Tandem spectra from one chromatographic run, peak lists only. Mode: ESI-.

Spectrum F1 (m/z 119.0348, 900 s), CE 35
Peak m/z | height
59.0135 | 100

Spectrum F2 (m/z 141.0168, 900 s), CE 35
Peak m/z | height
59.0135 | 100

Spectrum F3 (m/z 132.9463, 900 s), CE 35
Peak m/z | height
59.0135 | 100
75.9855 | 19
56.6969 | 18
57.8575 | 17
83.9862 | 16
60.7064 | 16
84.7523 | 16
64.1866 | 16
55.4399 | 15

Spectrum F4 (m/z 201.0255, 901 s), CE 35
Peak m/z | height
59.0135 | 100
173.5536 | 17
106.6988 | 10
155.4536 | 10
93.5502 | 10
162.7454 | 9
145.2401 | 9
65.2472 | 9
87.6643 | 8
53.3690 | 8
163.4327 | 8
83.9989 | 8
50.5240 | 8
97.9289 | 8

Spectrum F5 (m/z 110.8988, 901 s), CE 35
Peak m/z | height
56.1225 | 100
55.5968 | 97
71.4433 | 89
101.3961 | 88
62.3991 | 81
92.6306 | 81
93.5693 | 81
69.1517 | 71
83.9895 | 68

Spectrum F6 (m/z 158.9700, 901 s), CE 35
Peak m/z | height
59.0135 | 100
61.0176 | 6

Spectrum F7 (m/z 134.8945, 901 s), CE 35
Peak m/z | height
134.8940 | 100
59.0134 | 76
130.8805 | 33
125.0413 | 31
51.0070 | 30
52.9187 | 29
68.0882 | 29

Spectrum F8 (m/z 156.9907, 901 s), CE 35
Peak m/z | height
59.0135 | 100

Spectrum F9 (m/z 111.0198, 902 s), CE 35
Peak m/z | height
111.0195 | 100
71.1135 | 61
54.1575 | 60
68.5116 | 56
54.2356 | 56
53.6267 | 55

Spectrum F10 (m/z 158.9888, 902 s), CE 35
Peak m/z | height
59.0135 | 100
61.0176 | 5

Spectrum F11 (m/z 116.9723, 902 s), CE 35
Peak m/z | height
59.0134 | 100
59.4617 | 38
59.2838 | 32
80.7644 | 30
51.2344 | 29
63.3412 | 28
98.8672 | 28

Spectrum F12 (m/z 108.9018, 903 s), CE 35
Peak m/z | height
57.8873 | 100
107.0299 | 75
104.9469 | 75
90.3496 | 72

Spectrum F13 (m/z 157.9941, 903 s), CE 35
Peak m/z | height
59.0135 | 100
60.0169 | 31

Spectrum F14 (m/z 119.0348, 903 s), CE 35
Peak m/z | height
59.0135 | 100

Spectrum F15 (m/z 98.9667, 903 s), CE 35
Peak m/z | height
60.9927 | 100
59.0133 | 23
86.6866 | 21
72.0710 | 20
56.5248 | 19
94.4683 | 19
76.1314 | 18
52.3719 | 17

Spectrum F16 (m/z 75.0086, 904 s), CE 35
Peak m/z | height
75.0083 | 100
52.5215 | 42
60.6537 | 42
57.7676 | 40
53.7866 | 40

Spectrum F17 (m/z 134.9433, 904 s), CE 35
Peak m/z | height
59.0135 | 100
99.9252 | 88

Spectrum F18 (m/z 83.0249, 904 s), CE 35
Peak m/z | height
83.0246 | 100
64.2286 | 80

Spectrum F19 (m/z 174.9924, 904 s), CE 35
Peak m/z | height
59.0135 | 100
58.0117 | 17
59.0343 | 16
113.9516 | 16
58.9644 | 16

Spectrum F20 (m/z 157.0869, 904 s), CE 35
Peak m/z | height
59.0135 | 100

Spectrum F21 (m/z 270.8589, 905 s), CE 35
Peak m/z | height
173.5442 | 100
124.6825 | 52
60.3833 | 50
204.3081 | 49
109.4534 | 49
132.9459 | 47
217.5105 | 44
145.2608 | 44
64.0723 | 43
64.0334 | 38
69.6718 | 38

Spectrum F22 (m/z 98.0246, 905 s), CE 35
Peak m/z | height
69.2746 | 100
75.6385 | 74
50.7442 | 74
56.1126 | 74
77.1858 | 72
56.4760 | 71
73.0531 | 71
69.5515 | 71
80.0324 | 70

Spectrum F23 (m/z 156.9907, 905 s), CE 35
Peak m/z | height
59.0135 | 100

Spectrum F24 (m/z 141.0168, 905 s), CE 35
Peak m/z | height
59.0135 | 100

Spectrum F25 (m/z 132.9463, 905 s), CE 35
Peak m/z | height
59.0135 | 100
78.4807 | 19
72.4327 | 18
74.5782 | 18
81.1334 | 18
72.3549 | 17
69.3964 | 17

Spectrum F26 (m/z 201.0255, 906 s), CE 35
Peak m/z | height
59.0135 | 100
67.8471 | 11
50.3971 | 11
52.4509 | 10
89.5863 | 10
168.3716 | 10
76.3536 | 9
66.5877 | 9
59.2911 | 9
61.5745 | 9
57.0963 | 9
80.5735 | 9
57.3055 | 9
113.1080 | 9

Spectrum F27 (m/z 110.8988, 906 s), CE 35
Peak m/z | height
84.0338 | 100
57.9630 | 94

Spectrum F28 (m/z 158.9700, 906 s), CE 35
Peak m/z | height
59.0135 | 100
61.0176 | 5
60.0168 | 4

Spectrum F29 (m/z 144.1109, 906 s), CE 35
Peak m/z | height
61.9879 | 100
59.0132 | 74
52.9599 | 63
63.0857 | 61
63.0491 | 56

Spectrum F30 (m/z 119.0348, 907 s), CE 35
Peak m/z | height
59.0135 | 100

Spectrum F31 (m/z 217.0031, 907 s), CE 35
Peak m/z | height
59.0135 | 100
174.9921 | 27
217.0029 | 6
78.0741 | 5

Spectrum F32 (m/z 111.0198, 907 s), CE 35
Peak m/z | height
111.0194 | 100
60.3665 | 34
96.4663 | 34
61.2433 | 34
103.2371 | 33
65.8393 | 32

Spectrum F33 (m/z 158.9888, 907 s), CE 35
Peak m/z | height
59.0135 | 100
61.0176 | 7

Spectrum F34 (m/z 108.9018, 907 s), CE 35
Peak m/z | height
53.3114 | 100
96.0756 | 98
58.0155 | 85
75.3310 | 79
79.5737 | 78
69.3078 | 77
80.5246 | 77
68.4839 | 76
69.9244 | 71

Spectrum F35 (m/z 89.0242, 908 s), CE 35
Peak m/z | height
89.0239 | 100
80.0794 | 34
64.7712 | 29
77.2397 | 28
51.2788 | 27
53.3261 | 27
66.1969 | 24

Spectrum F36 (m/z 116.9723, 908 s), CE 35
Peak m/z | height
59.0133 | 100
98.8585 | 38
97.1340 | 31
94.0014 | 30
89.1115 | 29
106.8626 | 27

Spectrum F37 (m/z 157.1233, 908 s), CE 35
Peak m/z | height
59.0135 | 100

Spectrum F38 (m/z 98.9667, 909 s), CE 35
Peak m/z | height
60.9926 | 100
80.3297 | 35
80.4963 | 31
89.4970 | 29
78.7418 | 29
52.9046 | 28
72.7572 | 27

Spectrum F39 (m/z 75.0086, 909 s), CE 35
Peak m/z | height
75.0083 | 100
72.5237 | 42
56.5822 | 40
58.5426 | 39

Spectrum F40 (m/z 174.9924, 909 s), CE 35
Peak m/z | height
59.0135 | 100
63.3038 | 19
132.9813 | 18
50.4314 | 17
56.1426 | 16
86.6366 | 16
112.2556 | 15
54.4006 | 15
50.1842 | 15

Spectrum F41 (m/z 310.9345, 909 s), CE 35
Peak m/z | height
59.0133 | 100
183.0117 | 79
273.9619 | 46
90.8916 | 44
56.8998 | 36

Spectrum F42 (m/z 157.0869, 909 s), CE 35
Peak m/z | height
59.0135 | 100

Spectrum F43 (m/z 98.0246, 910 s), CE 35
Peak m/z | height
81.8019 | 100
63.2675 | 96
73.4203 | 83
73.7996 | 83

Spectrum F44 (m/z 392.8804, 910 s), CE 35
Peak m/z | height
59.0134 | 100
149.9975 | 34
264.8432 | 25
258.2308 | 25
343.7462 | 22
87.8934 | 21
105.8472 | 21
140.8974 | 21

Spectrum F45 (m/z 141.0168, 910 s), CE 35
Peak m/z | height
59.0135 | 100

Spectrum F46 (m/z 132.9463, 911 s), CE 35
Peak m/z | height
59.0135 | 100
128.2969 | 18
124.5049 | 16
110.7744 | 16
106.4940 | 16
56.8454 | 16
61.9746 | 15
55.3655 | 15
112.7178 | 14
101.1012 | 14
53.7039 | 14

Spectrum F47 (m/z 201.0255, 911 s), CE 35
Peak m/z | height
59.0136 | 100
129.1566 | 9
122.9973 | 9
80.8915 | 9
115.1477 | 8
53.9742 | 8

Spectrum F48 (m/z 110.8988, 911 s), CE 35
Peak m/z | height
53.0372 | 100
54.0570 | 99
85.9864 | 96

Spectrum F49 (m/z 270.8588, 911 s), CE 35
Peak m/z | height
59.0134 | 100
110.9629 | 70
165.2077 | 63
202.0592 | 60

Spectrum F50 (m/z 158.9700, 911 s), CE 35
Peak m/z | height
59.0135 | 100
61.0176 | 5

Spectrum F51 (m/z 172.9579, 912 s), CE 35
Peak m/z | height
154.9468 | 100
150.0141 | 57
56.0560 | 51
83.9517 | 49
109.9911 | 45
66.9237 | 43
123.1173 | 41

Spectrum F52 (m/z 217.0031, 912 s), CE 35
Peak m/z | height
59.0135 | 100
174.9922 | 27
217.0028 | 7
59.9722 | 6

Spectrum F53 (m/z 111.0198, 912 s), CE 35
Peak m/z | height
111.0195 | 100
93.8651 | 75
103.8163 | 71
83.7184 | 69
81.2013 | 59
94.0603 | 58
61.3703 | 55
71.8632 | 55

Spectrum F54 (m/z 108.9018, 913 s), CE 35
Peak m/z | height
90.9758 | 100
63.2489 | 99
58.7470 | 91
70.5224 | 87
84.4134 | 86
83.2737 | 85
102.1503 | 85
86.8356 | 84
90.7036 | 84
105.3173 | 82
73.9181 | 81
77.7808 | 80
96.2759 | 79
100.2619 | 77

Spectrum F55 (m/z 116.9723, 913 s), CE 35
Peak m/z | height
59.0133 | 100
73.0291 | 41
59.0149 | 39
72.1019 | 37
85.9871 | 36
56.0743 | 36
80.0827 | 35

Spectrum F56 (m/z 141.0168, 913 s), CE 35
Peak m/z | height
59.0135 | 100

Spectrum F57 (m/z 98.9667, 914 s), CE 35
Peak m/z | height
60.9926 | 100
59.0134 | 49
50.8865 | 27
85.4807 | 25
78.0188 | 23
53.3150 | 20

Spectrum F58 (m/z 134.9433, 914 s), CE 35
Peak m/z | height
59.0134 | 100
104.9539 | 27
57.0762 | 27
62.9182 | 26

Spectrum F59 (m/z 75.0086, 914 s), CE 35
Peak m/z | height
75.0083 | 100
50.3007 | 36
58.2309 | 35
58.8432 | 34
61.1988 | 31
58.8627 | 31

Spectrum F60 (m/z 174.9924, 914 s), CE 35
Peak m/z | height
59.0135 | 100
134.8342 | 23
90.0228 | 21
156.9428 | 20
157.0380 | 20

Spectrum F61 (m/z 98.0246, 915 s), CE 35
Peak m/z | height
68.1720 | 100
62.8796 | 91

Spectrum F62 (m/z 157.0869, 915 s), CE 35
Peak m/z | height
59.0135 | 100

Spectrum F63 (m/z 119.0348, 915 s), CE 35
Peak m/z | height
59.0135 | 100

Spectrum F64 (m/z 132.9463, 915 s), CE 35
Peak m/z | height
59.0135 | 100
62.0394 | 17
93.1149 | 17
51.0373 | 15

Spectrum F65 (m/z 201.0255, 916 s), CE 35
Peak m/z | height
59.0136 | 100
150.1996 | 12
105.5688 | 10
118.8375 | 9
88.2426 | 9
181.3106 | 9
63.3872 | 8

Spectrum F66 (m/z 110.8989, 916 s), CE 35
Peak m/z | height
67.5023 | 100
66.8886 | 99
98.7275 | 92
95.3929 | 88
62.5417 | 85
71.9218 | 80
54.5292 | 79
70.6075 | 75

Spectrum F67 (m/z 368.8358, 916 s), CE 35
Peak m/z | height
132.9457 | 100
229.1558 | 41
174.8110 | 38
309.0220 | 37

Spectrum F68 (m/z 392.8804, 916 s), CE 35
Peak m/z | height
59.0135 | 100
242.7927 | 21
172.8740 | 21
200.8332 | 20
103.1079 | 19
112.1493 | 19
220.2805 | 18

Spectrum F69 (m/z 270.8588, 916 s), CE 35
Peak m/z | height
176.8626 | 100
172.9960 | 96
205.2281 | 91
106.9129 | 89
156.1149 | 85

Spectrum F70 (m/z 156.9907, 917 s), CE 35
Peak m/z | height
59.0135 | 100

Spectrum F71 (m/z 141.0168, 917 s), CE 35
Peak m/z | height
59.0135 | 100

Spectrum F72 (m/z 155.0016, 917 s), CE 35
Peak m/z | height
59.0135 | 100

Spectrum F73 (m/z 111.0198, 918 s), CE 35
Peak m/z | height
111.0194 | 100
50.9459 | 41
58.9954 | 37

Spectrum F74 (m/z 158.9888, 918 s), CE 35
Peak m/z | height
59.0135 | 100
61.0176 | 5

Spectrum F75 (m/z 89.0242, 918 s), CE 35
Peak m/z | height
89.0239 | 100
75.6427 | 49
66.1138 | 42
63.8638 | 42
59.2620 | 40
76.9859 | 40
64.1141 | 38

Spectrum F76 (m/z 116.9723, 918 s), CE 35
Peak m/z | height
59.0133 | 100
73.0291 | 54
99.9251 | 53
75.0082 | 36
104.0139 | 36
50.9065 | 32

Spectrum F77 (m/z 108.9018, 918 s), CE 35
Peak m/z | height
63.9271 | 100
70.9889 | 97
94.9494 | 93
79.0763 | 92

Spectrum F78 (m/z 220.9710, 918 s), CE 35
Peak m/z | height
59.0134 | 100
149.9898 | 52
79.9239 | 49
57.9842 | 48
149.9834 | 45
54.0654 | 39
150.0269 | 37
168.9747 | 37

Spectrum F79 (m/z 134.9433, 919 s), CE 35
Peak m/z | height
59.0133 | 100
60.4938 | 87
102.8654 | 81
64.3598 | 78

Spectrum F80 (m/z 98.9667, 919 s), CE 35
Peak m/z | height
60.9926 | 100
59.0134 | 39
79.6641 | 30
74.7755 | 28
54.6908 | 28
54.4821 | 24

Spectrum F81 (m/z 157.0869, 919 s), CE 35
Peak m/z | height
59.0135 | 100

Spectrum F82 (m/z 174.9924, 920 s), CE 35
Peak m/z | height
59.0135 | 100
75.1054 | 17
102.8839 | 16
101.0444 | 15

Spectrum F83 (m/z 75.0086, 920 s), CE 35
Peak m/z | height
75.0082 | 100
51.8739 | 36
54.1757 | 32
55.1642 | 30

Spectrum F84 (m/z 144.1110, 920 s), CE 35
Peak m/z | height
121.1098 | 100
73.8253 | 100
107.3337 | 94
77.7602 | 93
84.2753 | 92
59.0338 | 92
73.8902 | 91
57.4174 | 88
63.7260 | 83

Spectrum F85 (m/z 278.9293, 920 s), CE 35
Peak m/z | height
59.0135 | 100
150.0146 | 28
150.0021 | 22
152.8957 | 22
150.0081 | 22
90.1041 | 20
156.8942 | 20
189.9880 | 19
141.1293 | 19

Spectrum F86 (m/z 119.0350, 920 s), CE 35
Peak m/z | height
59.0135 | 100

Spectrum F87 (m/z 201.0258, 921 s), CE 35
Peak m/z | height
59.0135 | 100
173.5550 | 13
74.6395 | 10
99.0498 | 10
50.7196 | 9
63.4805 | 9
71.3393 | 8
186.6797 | 8
112.2346 | 8

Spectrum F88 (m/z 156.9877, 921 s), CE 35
Peak m/z | height
59.0135 | 100

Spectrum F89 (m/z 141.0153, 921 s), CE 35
Peak m/z | height
59.0135 | 100

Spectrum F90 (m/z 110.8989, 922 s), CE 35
Peak m/z | height
101.4554 | 100
51.2590 | 84
62.7134 | 83
66.1525 | 81
67.0441 | 79
56.3943 | 78
67.2759 | 77

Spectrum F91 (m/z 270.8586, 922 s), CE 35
Peak m/z | height
59.0134 | 100
179.8117 | 71
150.0189 | 70
66.9516 | 63
206.9716 | 60
149.9884 | 55
133.9273 | 53
60.0665 | 53

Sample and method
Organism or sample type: Vibrio cholerae
Mass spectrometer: Thermo Fusion Orbitrap
Method: hilic neg
Material: bacterial cells
Strain: N16961 background
This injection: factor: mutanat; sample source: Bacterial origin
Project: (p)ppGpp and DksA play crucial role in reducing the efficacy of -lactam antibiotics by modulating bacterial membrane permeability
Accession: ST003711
